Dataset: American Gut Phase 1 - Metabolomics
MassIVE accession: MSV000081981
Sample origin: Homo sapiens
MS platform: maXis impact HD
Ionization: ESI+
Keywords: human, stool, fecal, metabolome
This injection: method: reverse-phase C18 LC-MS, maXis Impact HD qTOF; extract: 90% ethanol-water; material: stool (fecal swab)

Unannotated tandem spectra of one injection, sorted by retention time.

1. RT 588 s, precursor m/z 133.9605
123.9643 100
133.9610 24
122.9689 13
131.9631 4
124.9657 4

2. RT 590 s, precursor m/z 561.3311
561.3232 100
559.3765 88
559.5225 69
515.3202 18
559.3004 16
310.3080 13
282.2792 10
558.4233 9
477.2892 9
559.4734 9
95.0862 7
189.1723 7
281.2961 7
233.9135 7

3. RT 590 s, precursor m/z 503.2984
501.3484 100
399.2361 54
165.0114 31
432.9929 23
293.1748 22
357.1606 21
501.2625 21
369.8588 19
459.2766 19
207.1036 17
500.2931 17
274.7939 17
436.2550 17
249.0398 16

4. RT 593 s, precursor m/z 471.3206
469.3469 100
469.2618 90
468.4065 84
326.8738 78
153.1621 65
197.0580 63
400.9663 59
403.9860 59
303.1582 55
137.1263 53
195.1172 51
469.1935 49
324.9383 47
284.1762 45

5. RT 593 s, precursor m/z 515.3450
469.3527 100
189.8161 73
101.0594 67
399.2365 60
469.3224 60
470.3270 58
493.9622 54
256.2676 48
84.0462 46
377.2057 46
98.9861 42
137.0942 42
284.2700 42
383.7934 42

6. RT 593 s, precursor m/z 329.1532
329.1560 100
283.1495 14
162.8954 10
124.0862 10
327.1753 9
245.8799 9
207.1054 8
165.1114 7
87.0416 7
90.9756 7
284.8124 6
286.9944 6
212.9469 6
327.3857 6

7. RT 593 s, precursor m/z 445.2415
445.2414 100
443.3029 19
399.2288 9
341.1889 4
331.2159 3
107.9641 3
443.2344 3
177.0822 3
369.2273 3
406.2088 3
142.9364 3
381.1624 2
171.1712 2
331.0899 2

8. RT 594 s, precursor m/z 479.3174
477.2901 100
98.9859 75
124.9395 61
226.9546 51
413.0160 47
476.3849 47
149.0976 42
285.8112 39
142.9317 36
190.8988 36
295.1560 35
477.2539 35
242.2791 33
272.2661 33

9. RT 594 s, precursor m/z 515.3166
90.9771 100
513.3351 77
184.8921 51
512.4977 45
318.2655 44
180.0600 40
256.2648 38
446.1850 38
227.1923 32
190.1651 29
271.8031 29
457.3575 27
261.0871 25
470.3173 24

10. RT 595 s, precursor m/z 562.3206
559.3807 100
559.5117 55
282.2770 32
560.3864 27
562.3273 26
560.5243 23
310.3093 18
299.2971 8
457.2791 7
259.1335 7
311.3179 7
266.9847 7
225.8780 6
204.1290 6

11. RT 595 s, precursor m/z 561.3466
559.3828 100
559.5223 62
282.2818 14
490.9751 12
559.8026 11
310.3088 8
339.9905 8
90.9803 8
311.3203 7
457.2972 7
396.2776 7
459.3546 7
519.2784 6
310.3448 6

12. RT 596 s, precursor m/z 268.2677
268.2655 100
226.2576 44
201.8043 36
250.9801 30
90.9762 29
123.0425 29
139.1492 28
220.9628 28
148.0832 26
83.0851 25
126.0917 24
209.2144 23
174.9007 21
97.1018 20

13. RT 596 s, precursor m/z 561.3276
561.3243 100
559.3775 70
559.5200 38
310.3071 9
479.3130 7
515.3245 6
457.2778 5
411.2765 5
547.3320 4
427.1557 4
469.3083 4
394.9219 3
515.2673 3
117.0915 3

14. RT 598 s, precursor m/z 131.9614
121.9664 100
131.9618 36
86.0979 13
123.9652 5
122.9657 5
103.9543 3
123.9117 3
80.9395 2
118.9422 2
104.9549 2

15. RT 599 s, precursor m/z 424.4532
424.4540 100
256.0134 18
301.9105 18
422.2505 18
405.2262 15
381.0935 14
90.9742 13
314.9905 13
283.0627 12
264.1046 11
407.1809 11
200.2025 11
248.9642 10
253.8793 10

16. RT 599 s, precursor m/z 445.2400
445.2435 100
443.2880 33
443.3331 19
399.2354 10
279.0264 8
341.1938 8
135.0085 7
255.1067 6
158.9642 6
283.2574 5
372.2350 5
283.1465 5
319.0565 5
279.0592 4

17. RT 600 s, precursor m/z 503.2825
503.2797 100
457.2678 10
501.3726 10
501.3346 8
357.1854 7
298.9675 6
399.2307 6
269.0091 5
388.9618 5
82.9435 4
501.5305 4
416.2288 4
149.0973 4
334.9579 4

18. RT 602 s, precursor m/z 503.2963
501.3576 100
457.2646 49
300.7882 38
140.0478 37
166.0132 36
489.0015 33
162.9976 30
233.2014 30
290.9593 28
377.2157 28
322.8867 27
336.2147 26
382.9863 22
458.2642 22

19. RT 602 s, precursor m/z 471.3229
471.3255 100
469.3474 14
468.2635 14
469.3131 14
468.5378 11
90.9782 11
212.1917 10
81.0723 9
321.0128 9
468.4139 9
167.0698 8
280.1077 8
414.9746 8
469.3892 8

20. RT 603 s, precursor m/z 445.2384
445.2404 100
443.3397 20
443.2983 16
399.2286 11
80.9494 5
353.2279 5
99.0838 4
338.6687 4
341.2077 4
376.2153 4
442.2344 4
309.1036 3
90.9761 3
200.0672 3

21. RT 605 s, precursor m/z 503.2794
503.2827 100
501.3460 21
162.9956 5
273.1470 4
254.9861 4
457.3038 4
357.1924 3
486.3205 3
96.9225 3
107.9644 3
438.9978 3
355.0076 3
457.2727 3
458.3620 3

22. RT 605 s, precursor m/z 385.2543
383.2890 100
341.2007 38
249.0275 28
183.9491 27
82.9442 26
383.2285 26
283.1510 25
133.0874 21
323.1563 20
338.3418 20
383.1671 20
343.2222 19
121.1008 18
369.2058 16

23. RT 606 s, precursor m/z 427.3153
90.9765 100
254.3221 48
300.9697 32
364.9389 25
425.1202 24
362.9807 23
384.2220 23
336.0951 22
425.3647 21
226.9498 20
242.9151 20
385.3309 20
425.2946 20
365.1078 19

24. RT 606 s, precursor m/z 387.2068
385.2580 100
341.1891 65
385.1788 25
192.9851 20
184.8831 17
338.3088 17
80.9482 17
146.9456 17
342.1926 16
297.9819 15
346.2676 13
216.9041 13
321.1239 11
346.9936 11

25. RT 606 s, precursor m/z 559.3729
559.3809 100
87.0428 29
557.5054 26
515.3196 23
474.9492 16
516.3331 15
265.1653 15
557.4442 15
411.2272 13
132.9870 13
206.1367 13
537.8543 12
325.3122 12
555.6808 11

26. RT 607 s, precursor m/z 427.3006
135.0148 100
262.0790 67
425.2765 63
172.1246 55
224.1186 52
323.1883 52
383.0093 52
425.2083 52
258.9679 50
203.9787 48
226.9486 48
258.8549 45
89.0608 42

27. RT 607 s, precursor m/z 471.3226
133.0879 100
468.4246 91
107.9687 67
333.0082 63
468.8435 59
276.9218 56
333.0699 52
163.1534 50
255.0752 50
237.0665 48
148.1208 41
190.0199 41
281.2930 41
290.1221 41

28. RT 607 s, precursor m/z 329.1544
329.1558 100
260.0692 12
158.9626 12
207.1229 12
283.1504 11
90.9760 10
82.9475 8
261.0939 8
286.9608 8
327.2323 7
155.1064 7
327.3882 6
211.1200 5
285.9114 5

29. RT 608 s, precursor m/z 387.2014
387.1982 100
341.1972 22
385.2572 22
385.3019 13
370.2777 6
216.9122 5
133.0870 5
299.1155 5
82.9470 4
217.0464 4
80.9468 4
369.1753 4
342.1974 4
250.9497 3

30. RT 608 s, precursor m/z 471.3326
471.3259 100
316.8770 9
141.1660 7
468.2606 7
468.4223 7
263.1536 7
132.9639 7
238.0783 7
469.3875 6
400.9940 6
107.9671 6
343.0266 6
81.0689 5
140.9760 5

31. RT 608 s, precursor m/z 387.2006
387.2014 100
385.2554 40
82.9461 8
341.1932 7
283.1444 4
90.9762 4
217.0807 4
259.1264 4
288.1530 4
340.2269 4
296.1914 4
87.0461 3
222.9829 3
371.2292 3

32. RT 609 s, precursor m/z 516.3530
516.3607 100
479.3289 21
514.5240 16
336.8362 13
473.3355 13
221.0171 12
237.1402 12
315.1137 11
438.5352 11
460.8183 11
242.2871 11
514.4128 11
324.3240 10
452.1544 10

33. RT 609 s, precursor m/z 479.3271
479.3241 100
98.9832 19
311.1356 14
223.1739 13
243.9452 12
256.0856 12
419.2436 11
305.1476 11
124.9354 10
90.9762 9
150.9336 9
477.3627 9
222.0923 8
417.3015 7

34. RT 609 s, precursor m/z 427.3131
90.9767 100
95.0944 69
197.1353 69
306.1738 62
137.1322 57
243.0612 47
387.9845 45
425.2002 45
425.2872 45
425.4662 45
311.1623 41
159.1329 40
190.9747 40
309.1383 40

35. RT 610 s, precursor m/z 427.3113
427.3055 100
90.9770 15
387.0068 14
190.9760 8
89.0005 6
378.9908 6
181.9500 5
330.0644 5
412.2007 5
212.2405 5
286.9901 5
190.9014 4
425.3162 4
371.0498 4

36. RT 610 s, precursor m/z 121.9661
121.9664 100
105.9597 3
80.9399 2
107.0709 2
105.0685 2

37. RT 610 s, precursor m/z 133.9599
123.9654 100
133.9627 38
122.9646 9
125.9694 9
107.0486 5

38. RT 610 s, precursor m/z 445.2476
445.2429 100
443.2980 31
443.3423 10
387.2022 6
90.9789 5
341.1955 5
399.1907 5
429.0858 4
89.0600 3
150.1346 3
342.2054 3
443.2248 3
162.9980 3
400.2365 3

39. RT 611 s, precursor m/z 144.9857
121.9662 100
131.9619 43
144.9825 37
122.9687 2
123.9643 2
103.9575 2
132.9624 1

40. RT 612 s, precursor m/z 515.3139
513.3765 100
200.9537 81
459.8217 72
428.9781 70
291.2399 62
137.1309 57
224.1009 55
472.9904 55
397.7978 49
446.2260 49
473.2708 49
389.1870 47
469.3271 47
175.0948 45

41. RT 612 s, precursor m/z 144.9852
121.9664 100
131.9621 40
144.9824 39
122.9686 2
123.9644 2
133.9605 2
132.9640 1
103.9565 1

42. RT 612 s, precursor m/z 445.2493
443.2962 100
443.3348 86
443.2672 56
427.8600 36
399.2368 24
341.1896 23
107.9689 20
443.1812 20
90.9760 19
98.9166 19
333.1148 19
202.9598 15
389.3076 15
399.1921 15

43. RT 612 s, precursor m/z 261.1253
90.9812 100
219.1300 30
109.0782 29
231.1568 28
195.0390 27

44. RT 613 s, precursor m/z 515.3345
512.4990 100
513.3397 82
304.9929 66
505.2889 66
513.3817 47
141.1620 43
185.1955 42
446.2604 39
470.3097 39
512.4511 38
347.2478 36
174.9383 34
121.0482 32
488.7680 32

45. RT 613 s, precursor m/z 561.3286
561.3279 100
559.3822 79
559.5208 31
310.3057 13
515.3166 12
558.3528 5
559.0210 5
559.6286 5
161.1218 4
90.9771 4
176.9779 4
516.3478 4
301.1470 4
250.1709 4

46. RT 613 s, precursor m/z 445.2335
443.3330 100
399.2369 93
107.9678 43
242.9347 32
241.1074 30
258.1226 29
301.1968 28
278.9990 27
269.0895 23
295.1945 23
400.2249 22
257.0777 21
341.1901 21
401.2455 21

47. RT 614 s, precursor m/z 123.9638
123.9652 100
83.0626 3

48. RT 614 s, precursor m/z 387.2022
387.1998 100
385.2581 35
385.2915 26
342.1896 10
341.1908 9
81.0346 8
90.9776 6
107.9698 6
188.0288 5
219.1567 5
158.0991 5
321.2531 5
216.9198 5
285.1235 3

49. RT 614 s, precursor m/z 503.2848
503.2831 100
501.3453 21
457.2758 12
461.5324 6
434.9916 5
388.8475 5
378.9424 5
370.3346 5
162.9922 4
457.2195 4
462.9807 4
389.2190 4
460.9889 4
464.9520 4

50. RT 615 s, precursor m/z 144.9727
121.9662 100
131.9621 49
123.9645 3
122.9684 2
103.9557 2
133.9593 1
132.9601 1

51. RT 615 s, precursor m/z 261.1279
261.1300 100
179.1060 10
96.0855 7
90.9798 6
138.1003 5
164.0292 5
180.9868 4

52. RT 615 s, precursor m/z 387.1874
385.2577 100
341.1890 22
299.1520 17
233.1162 17
122.9852 16
342.1727 15
176.1024 14
366.0953 14
90.9763 13
257.0540 13
137.0613 11
385.3378 11
325.1733 10
279.2362 9

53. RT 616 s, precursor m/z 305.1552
305.1564 100
303.1478 17
140.0719 8
147.0149 7
270.1541 7
222.9721 5
186.1594 4

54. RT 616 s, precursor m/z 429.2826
427.3018 100
429.2834 70
90.9762 12
226.9542 11
427.1685 10
399.2698 9
158.9715 9
290.9621 7
391.1286 7
135.0837 7
191.9014 7
415.2148 6
421.6835 6
360.1354 5

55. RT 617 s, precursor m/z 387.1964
387.1982 100
385.2595 42
385.2951 16
341.1982 12
89.0591 6
345.0023 6
342.1954 5
267.0675 4
384.2849 4
156.9987 4
223.0635 3
371.2278 3
287.1638 3
268.2996 3

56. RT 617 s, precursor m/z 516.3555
516.3560 100
469.3271 40
479.3266 31
445.2330 27
422.1820 23
513.2703 23
240.2313 19
156.9472 18
311.1876 17
493.8349 17
513.3154 16
245.0641 16
328.8062 16
513.3926 16

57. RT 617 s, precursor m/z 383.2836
381.1853 100
109.1044 81
129.0502 79
203.1316 71
87.0440 69
204.7609 69
94.0389 67
90.9790 64
130.1586 60
193.1236 57
171.1293 55
216.9253 50
381.3263 50
319.1464 45

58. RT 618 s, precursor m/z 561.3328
559.3798 100
559.5240 35
515.3194 12
516.3286 9
513.3750 7
392.9848 7
559.4465 6
185.1534 6
427.2676 6
147.0029 5
259.1449 5
215.1192 5
327.3374 5
379.1631 5

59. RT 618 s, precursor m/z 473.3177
471.3332 100
151.0113 7
98.9846 6
206.8929 5
107.9650 5
155.0434 5
471.7762 5
80.9473 5
162.9942 4
433.0037 4
90.9759 4
470.4312 4
471.2104 4
261.1014 4

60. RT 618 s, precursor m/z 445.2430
445.2419 100
443.3295 22
443.2118 11
276.9866 4
379.0005 4
275.0279 4
399.1974 4
428.2843 4
90.9783 3
443.3916 3
411.4051 3
362.9586 3
399.2317 3
443.7299 2

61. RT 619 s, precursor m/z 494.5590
494.5634 100
158.9769 8
87.0419 7
177.1156 6
187.0362 5
436.3627 4
430.9229 4
489.8087 4
491.8147 4
350.9951 4
373.1320 4
90.9754 4
435.2674 4
478.8150 4

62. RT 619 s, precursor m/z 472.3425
472.3411 100
137.0648 21
226.9526 20
363.1787 19
469.3506 19
135.0063 18
306.9301 17
90.9771 16
267.9878 15
417.3728 15
454.3194 14
95.0906 13
444.3216 13
267.1685 13

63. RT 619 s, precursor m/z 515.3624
515.3556 100
513.3467 10
184.9914 5
378.9605 5
309.0819 5
87.0419 4
311.2978 4
408.7398 4
512.4243 4
90.9753 4
239.0043 4
414.3730 4
498.0576 4
438.7847 4

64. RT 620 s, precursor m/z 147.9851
123.9643 100
133.9596 33
124.9666 3
147.9851 2
134.9598 1
105.9540 1

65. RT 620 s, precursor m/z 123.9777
110.9445 100
106.1037 88
107.8826 47

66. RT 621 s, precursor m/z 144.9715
121.9663 100
131.9619 41
123.9640 4
122.9686 2
133.9600 1
132.9620 1

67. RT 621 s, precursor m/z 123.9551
84.0808 100
83.0623 87
121.9649 74

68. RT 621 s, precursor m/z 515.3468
515.3511 100
513.5060 7
469.3141 6
215.7944 6
101.0608 5
512.6051 5
241.0069 4
308.8737 4
499.3567 4
82.9449 4
257.2599 4
470.3525 4
513.2416 3
513.3569 3

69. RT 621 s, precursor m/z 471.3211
468.4221 100
469.2262 51
382.9791 39
469.4453 38
134.0861 34
106.9652 33
121.0967 33
285.2574 33
348.7159 32
369.2490 32
240.2588 28
426.9271 27
400.9999 26
468.3722 25

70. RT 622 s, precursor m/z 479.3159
98.9849 100
151.0274 54
311.1408 50
161.1330 48
132.9923 41
219.2106 35
283.1703 35
463.3559 33
124.9356 31
445.3278 30
459.2778 30
477.3147 30

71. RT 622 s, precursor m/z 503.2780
503.2827 100
501.3641 13
457.2807 11
437.1907 8
399.2330 6
409.2756 5
283.1476 4
359.2043 4
332.9789 4
364.9143 4
132.9843 4
197.1215 4
210.8811 4
158.9580 3

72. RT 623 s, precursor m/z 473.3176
471.3309 100
427.2726 7
406.9935 6
429.0372 6
216.1271 6
404.9738 5
425.3327 5
339.0373 4
304.9916 4
471.2759 4
335.1526 3
431.3545 3
230.9836 3

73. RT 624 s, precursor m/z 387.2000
387.1986 100
385.2894 20
385.2629 17
341.1906 16
318.9963 7
283.1611 7
83.0866 6
109.0635 5
218.9214 5
348.9899 4
255.1376 4
339.2220 4
385.2249 3

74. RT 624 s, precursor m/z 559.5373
556.3682 100
515.3256 97
87.0483 82
457.2806 62
493.2305 62
437.2832 56
222.9714 52
443.9680 52
458.3039 52
470.7398 52
80.9461 51
203.0771 51
399.2491 51
230.9847 49

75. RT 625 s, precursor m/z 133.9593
123.9645 100
133.9605 31
131.9624 10
122.9669 8

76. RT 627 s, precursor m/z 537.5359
282.2794 100
537.5388 63
299.3022 34
281.2990 25
283.2837 12
300.3120 6
284.2868 4
535.3318 4
315.1979 4
469.9738 4
336.8041 4
480.1475 4
213.2399 3
309.3352 3

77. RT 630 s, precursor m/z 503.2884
503.2849 100
501.3371 19
457.2769 10
461.9316 5
459.2775 5
433.2545 5
133.9927 4
438.1972 4
320.8681 4
399.2277 4
337.2376 3
479.8297 3
388.1052 3
447.2625 3
